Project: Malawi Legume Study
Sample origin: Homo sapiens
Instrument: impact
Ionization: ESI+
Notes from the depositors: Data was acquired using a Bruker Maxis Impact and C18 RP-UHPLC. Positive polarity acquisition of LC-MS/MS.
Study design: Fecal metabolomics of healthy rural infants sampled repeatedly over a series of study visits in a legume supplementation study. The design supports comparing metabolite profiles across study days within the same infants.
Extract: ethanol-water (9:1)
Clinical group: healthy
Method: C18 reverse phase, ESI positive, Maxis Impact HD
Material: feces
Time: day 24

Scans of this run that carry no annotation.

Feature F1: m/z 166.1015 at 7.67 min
81.0426 5
84.0417 6
109.0775 5
123.0913 4
124.0874 100
124.1260 7
125.0406 6
125.0694 10
125.0860 6
125.1079 4
126.0781 5
135.0982 5
148.0782 5
150.0551 5
150.1057 5

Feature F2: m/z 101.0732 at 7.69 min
83.0876 8
88.2570 8
101.0705 100

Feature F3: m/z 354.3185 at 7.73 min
75.0276 47
77.0053 48
131.0882 45
158.9474 29
161.1001 27
167.1086 25
181.0757 24
195.9682 19
209.1570 24
216.9165 20
218.9197 19
229.1325 30
231.0647 25
238.1448 24
241.0364 24
243.0166 21
251.0867 18
270.9666 32
275.1172 27
280.1830 20
295.1172 18
296.2946 16
308.8954 41
313.2906 35
331.3009 100
332.2969 69
349.3128 28
354.3219 81

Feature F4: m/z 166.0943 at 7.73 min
107.0618 3
108.0036 3
109.0406 4
110.9475 3
124.0643 3
124.0868 100
125.0696 5
125.0870 4
148.0625 5
149.0849 4
150.0701 4

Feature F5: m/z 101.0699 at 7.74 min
83.0853 13
98.0078 12
101.0714 100

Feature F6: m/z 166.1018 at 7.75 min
80.9498 3
84.0430 7
85.0382 5
107.0607 4
124.0500 4
124.0869 65
125.0726 7
137.0812 5
148.0873 5
149.0841 4
166.0982 100

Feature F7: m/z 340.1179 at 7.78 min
81.0709 3
105.0314 3
113.1108 4
160.1215 3
163.0754 22
184.8813 2
185.0724 2
187.0737 4
187.0949 2
191.0932 3
213.1087 2
255.0681 2
255.9580 3
257.9084 5
281.1769 2
296.1196 2
334.9044 2
336.1349 5
337.9698 2
338.0530 11
338.1054 100

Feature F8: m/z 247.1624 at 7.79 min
107.0587 12
107.9647 7
124.0885 100
125.0911 8
138.9868 8
148.0839 15
150.1041 9
155.9736 5
159.0730 7
163.9782 6
164.1248 10
173.8310 6
189.1169 7
200.9870 7
201.1117 7
206.0904 8
228.0876 8
247.1653 26

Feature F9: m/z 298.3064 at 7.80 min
90.9762 27
99.0430 30
102.0877 23
115.0739 30
115.9622 29
141.1250 28
187.8964 28
202.8823 26
213.0817 33
214.1259 28
215.2138 27
252.9045 29
256.2695 100
257.2427 21
257.2661 19
258.2548 28

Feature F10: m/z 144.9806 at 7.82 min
86.1004 3
104.0449 2
116.9749 2
121.9394 2
121.9668 100
123.9673 3
131.9624 21
137.9639 2
144.9815 20

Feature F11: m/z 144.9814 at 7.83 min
85.0397 4
86.0563 2
104.0453 15
118.9687 2
121.9652 100
122.9690 2
123.9465 2
123.9613 4
131.9591 12
144.9829 24

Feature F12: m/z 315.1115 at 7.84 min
105.0339 14
106.0368 3
133.1014 4
146.0945 5
148.0872 3
149.0592 100
150.0648 22
199.0499 4
200.8629 4
214.8776 3
227.1270 4
269.7759 3
271.1368 3
274.9125 3
276.0861 3
281.2392 2
313.1583 4
313.3224 3

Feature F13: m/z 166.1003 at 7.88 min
83.0611 13
98.0691 4
107.0593 4
121.0746 3
122.9947 6
124.0875 94
125.0707 6
125.0932 8
137.0932 4
148.0859 4
149.0819 5
151.0084 3
166.0971 100

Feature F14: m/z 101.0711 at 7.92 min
83.0876 9
101.0707 100

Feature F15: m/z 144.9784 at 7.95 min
75.9448 2
85.0367 6
103.0315 2
104.0476 8
116.9725 2
121.9652 100
123.9633 15
131.9637 4
144.9809 37

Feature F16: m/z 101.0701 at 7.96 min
74.9409 8
98.0095 7
98.1218 7
101.0700 100

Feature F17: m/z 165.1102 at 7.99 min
83.0600 8
84.0419 8
105.0309 9
107.0622 17
120.1046 8
123.0920 15
124.0864 100
125.0814 15
126.0803 9
147.0783 11
148.0928 8
149.0632 9
165.1125 76

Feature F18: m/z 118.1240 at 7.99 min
117.9601 8
118.0245 10
118.0865 100
118.1214 14

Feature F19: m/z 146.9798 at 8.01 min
103.9559 5
104.0441 16
105.0341 7
121.0793 5
123.9638 100
126.0229 4
130.0289 12
132.9501 6
146.9789 30

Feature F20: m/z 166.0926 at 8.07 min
83.0600 8
108.0638 3
123.0917 3
124.0870 100
125.0856 12
148.0867 3
149.0642 6
150.0521 3
151.0132 5
160.0492 3

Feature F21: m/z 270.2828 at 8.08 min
80.9472 4
83.0855 5
109.0676 5
121.0521 3
131.0685 4
135.0058 4
148.0826 4
157.0998 4
160.9679 4
202.1017 3
213.1171 6
227.0842 4
230.1309 16
231.1233 7
238.2504 5
270.2804 100

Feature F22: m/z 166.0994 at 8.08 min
84.0424 3
85.0377 3
99.0491 5
107.0615 3
108.0442 3
110.0854 3
122.0914 3
124.0877 100
125.0841 9
126.0757 3
148.0764 4
166.0993 87

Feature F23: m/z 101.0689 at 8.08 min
100.1116 14
100.9881 8
101.0714 100

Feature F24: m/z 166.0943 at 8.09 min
81.0408 2
83.0605 2
84.0423 4
85.0387 3
91.0253 2
107.0599 2
110.9831 2
115.9733 2
123.0953 3
124.0587 3
124.0880 93
125.0732 7
126.0757 4
148.0860 10
149.0880 2
166.0978 100

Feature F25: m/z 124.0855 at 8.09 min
83.0623 2
84.0471 1
124.0870 100

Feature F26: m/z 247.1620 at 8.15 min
120.9871 3
124.0861 100
125.0930 10
135.9695 4
148.0891 9
166.1204 4
174.0996 4
189.1027 5
204.1515 3
205.1212 3
206.0491 4
206.1080 7
206.1432 3
207.1264 3
219.1093 6

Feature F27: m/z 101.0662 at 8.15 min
83.0878 100

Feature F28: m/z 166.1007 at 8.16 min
83.0596 4
84.0452 11
107.0448 8
120.0779 4
124.0871 96
125.0838 5
136.0874 4
142.0025 2
148.0886 5
149.0690 8
149.0906 7
150.0664 3
166.0976 100

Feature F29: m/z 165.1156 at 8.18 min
83.0614 12
84.0470 15
109.0267 7
122.0675 6
124.0855 100
125.0695 14
125.0893 8
148.0862 10
165.1119 34

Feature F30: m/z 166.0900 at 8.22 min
107.0614 2
120.0667 2
120.9641 2
124.0870 100
125.0829 5
145.0681 2
148.0853 5
149.0662 2
150.0567 3

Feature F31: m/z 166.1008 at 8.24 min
82.0655 4
83.0603 5
84.0432 4
107.0642 6
108.0803 2
123.1171 3
124.0880 91
125.0832 5
127.0509 3
138.1017 2
148.0859 13
150.0631 3
166.0971 100

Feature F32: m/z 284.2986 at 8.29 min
80.9512 7
83.0844 8
84.0821 9
90.9779 8
129.0095 8
139.1149 6
148.0867 8
160.0570 6
176.0996 7
177.1649 6
178.9832 6
183.1305 5
184.1137 7
212.8811 7
216.9256 6
228.8995 6
239.1118 8
266.0861 8
284.2957 100

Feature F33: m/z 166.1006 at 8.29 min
80.9462 2
82.0267 2
83.0456 3
83.0622 3
84.0460 5
107.0601 7
107.9685 3
123.0887 2
124.0877 93
125.0713 7
148.0878 4
149.0909 3
150.0527 5
166.0992 100

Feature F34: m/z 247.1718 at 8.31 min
97.0775 4
124.0875 100
125.0923 4
148.0869 17
162.1018 3
163.0916 3
165.1121 3
187.0695 6
189.0783 4
189.1052 7
190.1351 5
203.0909 5
205.7721 4
207.1492 3

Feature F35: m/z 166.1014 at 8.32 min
80.9506 2
84.0468 4
106.0499 2
110.0709 2
119.9692 3
123.0831 2
124.0883 73
125.0714 12
126.0644 2
139.0815 2
148.0174 3
148.0877 7
149.0827 4
151.0129 2
151.1111 2
166.0979 100

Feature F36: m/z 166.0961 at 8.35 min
81.0427 3
83.0596 7
84.0449 8
107.0646 3
116.9609 2
120.9694 4
121.0793 3
124.0883 100
125.0391 3
125.0861 7
133.9772 4
141.0694 3
148.0866 10
151.0158 4
152.9620 2

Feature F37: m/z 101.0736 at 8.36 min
83.0850 4
98.0102 12
101.0706 100

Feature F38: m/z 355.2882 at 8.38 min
133.1029 5
230.1413 5
244.8502 6
249.2657 6
284.1250 7
353.0940 5
355.2862 100

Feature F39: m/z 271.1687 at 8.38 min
111.0680 17
121.0744 18
121.0883 14
123.0942 15
123.1195 12
124.0858 19
135.0060 17
148.0899 25
149.0747 19
173.1535 13
191.1826 15
204.0784 15
217.1973 19
230.1396 100
231.0570 17
231.1475 17

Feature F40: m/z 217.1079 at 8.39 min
78.9773 7
80.9490 16
95.0736 8
115.1134 7
125.0657 9
149.0701 7
160.0666 6
170.0983 8
175.0991 5
176.0890 7
177.1150 7
189.1154 5
191.1303 6
191.9969 5
199.1015 7
217.1060 100

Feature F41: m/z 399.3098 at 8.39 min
134.9915 4
137.1317 5
147.0146 5
153.0522 4
184.8901 4
184.9861 7
195.9740 4
202.0849 4
232.0664 6
267.9380 5
279.1364 4
315.1616 5
329.1724 7
339.1688 7
356.1239 6
387.0166 7
397.2335 6
397.4214 6
399.3111 100

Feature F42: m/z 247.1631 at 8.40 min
109.0717 4
124.0882 100
124.1526 4
125.0953 12
147.0595 5
148.0899 3
149.0937 4
162.0410 3
165.1176 9
171.0788 3
188.0464 3
188.9883 4
189.0923 3
189.1083 3
190.1146 3
201.1035 3
206.1396 8
231.1290 6
247.1667 17

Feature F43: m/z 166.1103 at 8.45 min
81.0412 2
84.0465 6
107.0603 7
109.0709 2
124.0869 100
125.0864 14
148.0899 8
150.1017 1

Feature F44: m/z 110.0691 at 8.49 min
88.0070 14
97.0131 11
98.0100 7
98.9688 5
106.0106 10
110.0711 100

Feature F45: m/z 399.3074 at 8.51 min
119.0847 3
135.0077 4
158.9635 4
163.0758 4
184.8905 6
199.0752 5
215.0278 3
219.1721 3
221.0668 5
241.0451 4
259.9058 4
263.0784 5
275.1039 3
279.1075 3
295.8936 5
311.2967 4
338.0783 3
347.9764 4
354.8079 3
378.0098 5
379.0105 4
380.0492 3
381.2033 5
390.2051 4
396.9881 7
397.1935 5
397.2882 7
399.3067 100

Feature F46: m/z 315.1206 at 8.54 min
80.9454 4
97.1001 5
101.0547 4
105.0381 12
131.0639 4
147.0070 6
148.9355 6
149.0584 100
150.0616 15
169.0314 4
173.0871 6
182.0863 4
191.1301 5
213.1129 4
232.9635 5
245.0894 4
246.1034 8
259.1143 4
269.8626 5
272.1524 6
296.1500 4
313.1613 7
313.3697 4

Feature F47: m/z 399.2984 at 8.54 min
81.0698 57
111.0423 62
115.9642 50
121.1527 57
126.9678 45
141.0719 64
165.1214 52
198.0591 69
229.9321 86
236.1030 55
241.1016 64
243.2027 60
282.7703 52
284.8134 74
285.8209 55
309.9559 57
319.2076 62
320.8340 52
331.0403 55
336.1755 48
352.9151 76
353.2261 60
353.3099 57
379.3105 64
397.0165 69
397.1361 52
397.2198 100
397.2516 60

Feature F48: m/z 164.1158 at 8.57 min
83.0589 16
90.9769 5
105.0306 5
107.0606 19
110.0683 5
119.0097 7
120.0772 6
122.0616 5
123.0650 5
123.0900 5
124.0265 5
124.0869 100
137.0749 6
138.0579 4
148.0863 13
152.1090 4
159.0228 4

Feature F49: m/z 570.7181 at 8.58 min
80.9470 7
81.0335 23
90.9757 7
141.0903 7
158.9628 6
162.9072 11
175.1347 12
200.9569 7
215.1398 7
226.9775 8
229.1535 6
244.1509 11
260.9500 7
271.1385 7
273.1844 10
282.2867 10
310.8535 12
333.1105 6
357.0955 6
382.1052 7
396.1697 9
437.7778 7
447.2937 8
518.7378 8
568.2979 7
568.4255 8
568.5699 9
570.7171 100

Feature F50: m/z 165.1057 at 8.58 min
83.0584 4
84.0458 3
106.0623 3
107.0566 7
119.9790 4
121.0782 3
124.0860 100
125.0691 11
132.0654 4
136.0875 3
136.1789 4
147.0965 4
148.0841 15
149.0859 8

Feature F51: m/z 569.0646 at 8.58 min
81.0288 43
107.9142 38
117.0902 52
123.1328 36
140.0672 41
157.1258 34
158.0199 34
166.1275 31
175.1311 45
184.8884 44
186.1239 51
200.9411 46
215.1764 39
226.9530 100
286.8542 50
291.2162 32
310.0027 32
310.3093 48
311.3189 50
331.7210 40
337.1030 41
344.8468 32
364.8870 40
365.1296 60
416.7717 36
515.7748 39
545.8966 34
566.5842 52
